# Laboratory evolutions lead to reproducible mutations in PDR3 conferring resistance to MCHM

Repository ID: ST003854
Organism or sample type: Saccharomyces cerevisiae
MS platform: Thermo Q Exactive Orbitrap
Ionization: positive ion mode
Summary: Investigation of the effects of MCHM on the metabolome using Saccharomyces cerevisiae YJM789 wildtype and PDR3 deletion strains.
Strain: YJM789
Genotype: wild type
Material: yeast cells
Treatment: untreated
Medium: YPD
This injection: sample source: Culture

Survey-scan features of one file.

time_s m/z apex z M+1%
148 134.058 7.1e6 - -
148 135.084 4.8e6 - -
148 161.129 2.7e6 - -
149 156.077 4.1e8 1 6
149 265.112 2.4e8 1 12
149 65.061 2.9e7 - -
149 260.197 1.0e7 1 11
149 151.116 7.6e6 2 17
149 110.072 6.8e6 1 7
149 255.145 5.9e6 1 12
149 288.203 5.2e6 - -
149 174.088 4.7e6 - -
149 157.074 4.2e6 - -
149 145.170 4.0e6 - -
149 253.130 3.2e6 - -
149 179.129 2.9e6 - -
149 266.110 2.8e6 - -
150 173.116 1.2e7 2 16
150 144.605 1.0e7 - -
150 173.129 5.9e6 2 14
150 129.090 4.7e6 - -
151 175.119 1.1e9 1 7
151 108.577 8.1e7 - -
151 85.574 2.5e7 - -
151 130.602 1.8e7 - -
151 176.117 1.7e7 1 5
151 349.231 1.4e7 1 9
151 70.066 8.9e6 1 6
151 109.079 7.3e6 - -
151 88.565 5.8e6 - -
151 112.087 5.1e6 1 6
151 130.098 4.4e6 - -
151 158.093 3.2e6 - -
151 129.114 2.8e6 1 7
151 65.563 2.6e6 - -
151 116.071 5.9e6 - -
151 131.104 2.8e6 - -
151 222.614 2.5e6 2 23
152 65.061 4.1e7 - -
152 639.328 3.8e6 2 69
153 71.571 2.2e7 - -
153 84.081 1.6e7 1 7
153 214.635 1.4e7 2 14
153 159.113 3.7e6 2 13
153 428.262 3.4e6 1 19
154 147.113 5.0e8 1 0
154 130.087 1.2e8 1 6
154 94.574 8.3e7 1 0
154 74.061 5.4e7 - -
154 148.116 3.5e7 1 3
154 64.017 9.1e6 - -
154 129.103 7.0e6 1 7
154 95.076 7.0e6 - -
154 274.187 5.3e6 1 11
154 92.085 5.2e6 - -
154 51.058 4.7e6 - -
154 74.562 3.4e6 - -
154 115.589 3.2e6 - -
155 83.061 1.5e8 - -
155 115.087 3.8e7 1 1
155 137.598 3.1e6 - -
155 133.097 8.9e7 1 5
155 74.061 4.3e7 - -
155 116.071 2.0e7 1 6
155 136.590 8.4e6 - -
155 272.172 4.3e6 1 13
155 181.095 2.4e6 - -
156 227.114 5.4e6 1 11
156 238.609 2.6e6 - -
157 83.061 1.5e8 - -
157 64.017 9.3e6 - -
157 102.067 4.2e6 - -
157 166.108 2.7e6 2 12
158 61.041 4.4e7 - -
158 246.181 9.1e6 1 11
158 123.595 9.0e6 - -
158 122.587 5.3e6 - -
158 278.664 4.5e6 2 25
158 144.108 3.0e6 - -
158 244.166 2.8e6 1 14
159 544.773 4.9e6 2 60
159 195.124 3.1e6 2 16
159 163.108 6.8e6 - -
159 362.709 4.6e6 2 36
160 61.041 4.2e7 - -
160 329.164 4.1e6 2 30
161 419.233 7.4e6 2 42
161 152.105 3.1e6 2 14
162 309.666 2.3e7 2 31
162 257.125 8.2e6 1 10
162 328.193 5.8e6 2 31
162 292.674 3.9e6 2 30
162 581.815 3.5e6 2 59
162 618.325 3.3e6 1 33
163 392.222 2.2e7 2 39
163 322.672 1.3e7 2 30
163 216.627 7.7e6 2 19
163 114.061 6.7e6 - -
163 339.664 5.9e6 2 38
163 174.118 3.0e6 2 18
163 390.212 6.0e6 2 37
163 277.656 5.9e6 2 26
163 313.175 2.6e6 2 39
164 165.101 1.3e7 2 16
164 167.111 1.2e7 2 15
164 561.763 6.0e6 2 57
164 329.194 5.1e6 1 14
164 351.183 5.1e6 2 31
164 299.172 4.5e6 2 29
164 187.624 2.8e6 2 17
164 333.214 2.4e6 - -
165 83.061 1.3e8 - -
165 213.099 3.5e7 1 8
165 142.572 3.8e6 - -
165 200.619 3.4e6 - -
165 284.136 3.2e6 - -
165 243.109 3.0e6 - -
165 145.577 2.8e6 - -
166 107.053 2.5e7 - -
166 127.566 1.2e7 - -
166 427.230 8.9e6 2 44
166 317.664 6.3e6 2 31
166 601.297 4.1e6 2 60
166 246.156 3.9e6 - -
166 472.228 2.7e6 2 48
167 186.616 2.1e7 2 17
167 418.723 1.4e7 2 44
167 372.225 1.2e7 1 16
167 293.651 4.3e6 - -
167 372.207 4.0e6 2 35
167 195.621 2.4e6 - -
168 321.172 2.9e7 2 27
168 285.654 1.3e7 2 25
168 218.150 1.1e7 1 9
168 238.618 1.0e7 2 19
168 341.686 8.2e6 2 29
168 109.579 5.8e6 - -
168 152.093 5.5e6 2 11
168 478.252 5.5e6 2 49
168 385.196 5.5e6 2 38
168 207.621 3.9e6 2 20
168 476.229 3.8e6 1 19
168 641.337 3.4e6 1 32
168 130.092 2.6e6 - -
168 532.778 2.5e6 2 58
168 116.574 1.5e7 - -
168 553.292 1.3e7 2 61
168 216.614 1.2e7 2 16
168 272.640 6.7e6 2 24
168 276.156 6.3e6 1 11
168 304.162 4.5e6 - -
168 138.582 4.5e6 - -
168 152.585 4.0e6 - -
168 577.786 3.6e6 2 55
168 303.178 3.2e6 - -
168 138.587 2.7e6 - -
168 143.579 2.4e6 - -
169 232.141 5.0e7 1 9
169 202.611 8.4e6 2 17
169 138.090 4.0e6 - -
169 137.087 3.9e6 - -
169 276.167 2.8e6 - -
169 430.212 2.5e6 2 39
170 83.061 1.3e8 - -
170 181.095 4.8e7 2 14
170 361.183 1.3e7 1 15
170 204.135 1.1e7 1 8
170 102.571 7.6e6 - -
170 248.161 5.5e6 1 10
170 124.584 5.3e6 - -
170 123.084 4.1e6 - -
171 61.041 4.5e7 - -
171 174.088 2.2e7 2 12
171 347.168 5.9e6 1 12
171 208.617 5.5e6 2 16
172 167.092 1.2e7 2 14
172 384.206 7.8e6 2 36
172 333.177 5.6e6 1 15
172 147.588 3.1e6 - -
172 89.507 1.2e7 - -
172 391.202 6.3e6 2 32
172 427.710 5.6e6 2 42
172 153.095 3.7e6 2 16
172 274.638 3.5e6 2 22
172 307.649 3.0e6 2 27
172 138.066 2.8e6 - -
172 397.675 2.8e6 2 41
173 154.990 2.6e7 - -
173 117.577 4.8e6 - -
173 133.585 4.1e6 - -
173 234.145 3.8e6 - -
173 314.656 2.8e6 2 31
173 271.651 2.6e6 - -
174 89.507 2.3e7 - -
174 392.204 6.9e6 2 36
174 287.645 5.8e6 2 26
174 224.611 5.5e6 2 17
174 470.236 3.5e6 2 45
174 406.207 3.4e6 2 35
174 409.188 2.7e6 2 35
175 217.604 7.4e6 2 15
175 294.641 7.0e6 2 24
175 483.244 6.9e6 2 47
175 210.608 3.6e6 2 17
176 666.832 2.8e6 2 66
176 547.766 3.4e6 2 57
176 175.090 2.6e6 2 11
177 61.041 4.3e7 - -
177 309.646 3.7e6 2 28
177 168.082 3.7e6 2 11
178 119.523 6.2e6 - -
178 327.142 2.6e6 - -
179 61.041 4.2e7 - -
180 83.061 1.3e8 - -
181 468.699 3.0e6 2 42
182 83.061 1.3e8 - -
184 270.821 3.9e6 3 52
184 81.521 2.6e6 - -
184 90.508 1.2e7 - -
185 61.041 4.1e7 - -
186 111.021 2.6e8 1 0
186 131.534 1.3e8 1 1
186 112.018 1.1e8 1 0
186 132.531 4.7e7 - -
186 184.986 4.6e7 1 6
186 111.520 2.4e7 - -
186 111.522 2.1e7 - -
186 156.991 1.7e7 1 4
186 226.012 1.5e7 1 8
186 139.988 1.4e7 1 4
186 132.035 1.3e7 - -
186 91.505 8.6e6 - -
186 112.520 8.4e6 - -
186 185.984 5.4e6 - -
186 99.513 5.1e6 - -
186 181.015 4.8e6 1 7
186 120.026 4.6e6 - -
186 133.033 3.8e6 - -
186 112.518 3.6e6 - -
186 100.511 2.9e6 - -
186 188.979 2.4e6 - -
187 100.012 3.3e6 - -
188 83.061 1.1e8 - -
188 81.521 3.1e6 - -
188 73.532 2.6e6 - -
188 110.021 3.3e8 1 0
188 182.985 7.7e7 1 5
188 154.990 4.4e7 1 4
188 89.507 3.1e7 - -
188 110.522 2.7e7 - -
188 98.513 2.5e7 - -
188 109.023 1.9e7 1 1
188 130.534 1.6e7 - -
188 109.522 1.5e7 - -
188 224.012 8.8e6 1 7
188 119.523 8.5e6 - -
188 141.959 6.4e6 1 3
188 196.017 6.2e6 - -
188 113.964 5.8e6 - -
188 201.991 5.0e6 1 5
188 180.990 5.0e6 - -
188 181.989 4.4e6 1 11
188 110.519 4.3e6 - -
188 328.916 4.0e6 1 14
188 110.521 3.9e6 - -
188 152.995 2.8e6 - -
188 68.994 2.8e6 - -
189 94.046 7.6e7 1 0
189 151.035 1.5e7 1 4
189 95.044 1.1e7 - -
189 114.559 1.0e7 - -
189 94.546 9.2e6 - -
189 123.041 7.2e6 1 12
189 94.547 6.0e6 - -
189 164.067 4.2e6 1 9
189 103.549 3.8e6 - -
189 192.062 3.1e6 1 10
191 61.040 4.8e7 - -
192 176.436 5.4e6 3 24
192 506.909 5.3e6 3 77
192 264.151 5.0e6 2 20
192 114.018 4.2e6 - -
192 144.982 3.5e6 1 6
192 190.980 5.0e6 1 6
192 195.994 2.9e6 - -
193 142.590 3.0e6 - -
195 102.034 2.2e8 1 0
195 81.521 2.6e7 - -
195 90.526 1.1e7 - -
195 560.927 4.0e6 3 88
196 174.999 4.9e6 2 12
196 312.943 3.2e6 1 8
196 91.024 3.0e6 - -
196 102.034 3.2e8 1 0
196 122.547 1.5e8 1 1
196 83.061 1.2e8 - -
196 167.013 8.1e7 1 5
196 111.537 3.0e7 - -
196 102.536 2.7e7 - -
196 139.018 2.2e7 1 4
196 90.527 1.9e7 - -
196 123.049 1.6e7 - -
196 208.040 1.3e7 1 8
196 125.986 1.1e7 1 3
196 111.541 7.6e6 - -
196 97.992 7.0e6 1 3
196 132.050 5.3e6 - -
196 102.533 4.5e6 1 4
196 186.019 4.4e6 - -
196 296.971 3.0e6 - -
196 180.045 3.0e6 - -
197 111.040 9.0e7 - -
197 61.041 4.2e7 - -
197 99.532 4.5e6 - -
197 100.029 3.0e6 - -
197 145.515 2.7e6 1 14
199 291.479 3.7e6 3 45
202 243.151 2.5e6 2 24
203 61.041 4.4e7 - -
204 61.040 4.7e7 - -
208 83.061 1.1e8 1 0
208 61.040 5.1e7 - -
215 64.017 6.3e6 - -
216 83.061 1.2e8 - -
217 112.018 3.0e6 - -
218 89.507 5.0e6 - -
219 102.034 5.8e7 - -
224 83.061 1.2e8 - -
227 170.022 4.7e6 - -
228 89.507 5.5e6 - -
229 83.061 1.2e8 1 0
229 64.017 6.8e6 - -
230 61.040 5.7e7 1 0
231 199.988 7.8e6 1 5
231 89.507 6.0e6 - -
231 109.023 3.7e6 - -
231 171.993 3.5e6 1 5
231 158.962 3.4e6 - -
232 90.527 2.8e6 - -
233 119.523 2.6e6 - -
234 64.017 7.5e6 - -
237 83.061 1.7e8 - -
237 61.040 6.2e7 1 1
241 61.040 5.8e7 - -
242 83.061 1.9e8 1 5
243 64.017 3.9e6 - -
245 61.040 4.9e7 - -
247 83.061 1.8e8 - -
254 112.087 4.8e6 - -
254 104.108 3.7e6 - -
255 64.017 7.1e6 - -
255 118.087 6.8e6 1 7
257 61.040 4.1e7 - -
257 64.017 1.1e7 - -
265 112.087 5.1e6 - -
265 102.128 4.3e6 - -
270 105.043 7.8e6 - -
270 102.128 6.7e6 - -
270 112.087 5.7e6 - -
273 112.087 4.9e6 - -
273 102.128 8.4e6 - -
284 105.043 8.3e6 - -
285 79.990 7.2e6 - -
286 61.041 2.5e7 - -
287 83.061 3.2e7 - -
287 74.097 6.4e6 - -
287 112.087 5.7e6 - -
288 61.040 2.5e7 - -
292 83.061 2.6e7 - -
293 102.128 1.7e7 - -
293 105.043 8.7e6 - -
294 61.041 2.1e7 - -
297 102.128 1.7e7 - -
